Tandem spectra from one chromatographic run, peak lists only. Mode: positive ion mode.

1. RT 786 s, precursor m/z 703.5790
[184.0731:37];[518.2889:1];[703.5737:100]

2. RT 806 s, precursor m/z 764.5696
[88.1141:1];[102.1287:8];[184.0720:2];[579.5328:17];[616.1716:2];[617.1799:15];[623.5005:9];[704.2953:1];[729.3997:1];[764.5728:100]

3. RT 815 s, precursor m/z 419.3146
[57.0728:4];[71.0878:9];[84.0812:1];[85.1030:6];[88.1132:7];[89.1161:2];[127.1497:8];[149.0233:52];[167.0346:4];[275.1656:12];[293.1734:7];[314.9591:2];[315.1901:1];[336.1652:4];[336.2013:2];[337.1306:1];[358.9526:5];[363.1745:2];[366.3243:3];[384.3238:8];[402.3441:7];[419.3163:100]

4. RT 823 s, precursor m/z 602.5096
[88.1131:37];[133.0862:2];[415.2521:1];[416.2573:4];[417.2619:4];[537.2493:2];[585.4333:1];[585.4545:1];[602.5059:100]

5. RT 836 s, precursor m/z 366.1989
[88.1132:66];[201.0464:9];[223.1062:4];[279.0934:100];[282.1820:3];[331.2518:7];[366.1988:35]

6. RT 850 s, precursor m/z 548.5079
[88.1134:2];[102.1282:2];[107.0493:14];[149.0593:39];[163.1116:5];[167.0700:17];[205.1204:3];[219.1753:3];[419.3517:81];[475.4141:100];[531.4038:2];[531.4766:13];[548.5029:87]

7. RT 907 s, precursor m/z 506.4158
[88.1133:23];[116.1437:100];[506.4201:39]

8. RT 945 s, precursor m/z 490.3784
[83.0871:9];[88.1137:17];[100.1129:100];[102.1261:5];[123.1240:3];[149.0225:4];[318.1136:2];[391.2793:7];[407.1888:6];[430.2311:3];[455.3333:20];[472.2668:3];[472.8452:2];[473.2765:3];[473.3234:10];[473.3732:2];[473.4085:3];[473.4638:3]

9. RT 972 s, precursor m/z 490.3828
[83.0878:4];[88.1145:8];[99.0942:1];[100.1127:50];[102.1274:2];[149.0229:2];[391.2821:3];[407.2342:2];[407.2499:1];[455.2534:2];[455.3377:4];[473.2774:1];[473.3307:6];[490.3875:100]

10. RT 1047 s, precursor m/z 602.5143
[88.0766:1];[88.1132:43];[133.0869:2];[178.1174:1];[415.2479:2];[416.2574:4];[417.2594:6];[498.8765:1];[525.2267:1];[602.5087:100]

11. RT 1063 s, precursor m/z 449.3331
[59.0631:50];[88.1132:2];[344.9709:1];[449.3378:100]

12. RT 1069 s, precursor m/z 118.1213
[58.0682:23];[59.0755:4];[72.0826:13];[74.0617:4];[86.0978:100];[100.1121:6];[101.1206:10];[118.1229:90]

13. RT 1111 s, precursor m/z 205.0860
[84.9968:57];[102.0136:11];[102.9671:22];[103.0076:51];[118.0859:100];[124.0819:21];[127.9562:37];[128.9585:28];[142.1208:10];[145.0159:29];[145.0519:70];[146.0828:16];[152.1032:10];[163.9669:28];[169.9687:51];[170.0891:16];[170.1194:23];[170.9675:46];[186.9943:26];[187.9922:41];[188.0947:32];[205.0827:27]

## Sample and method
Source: Homo sapiens
Clinical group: Sudden Infant Death Syndrome
Method: positive mode
Material: postmortem serum
Data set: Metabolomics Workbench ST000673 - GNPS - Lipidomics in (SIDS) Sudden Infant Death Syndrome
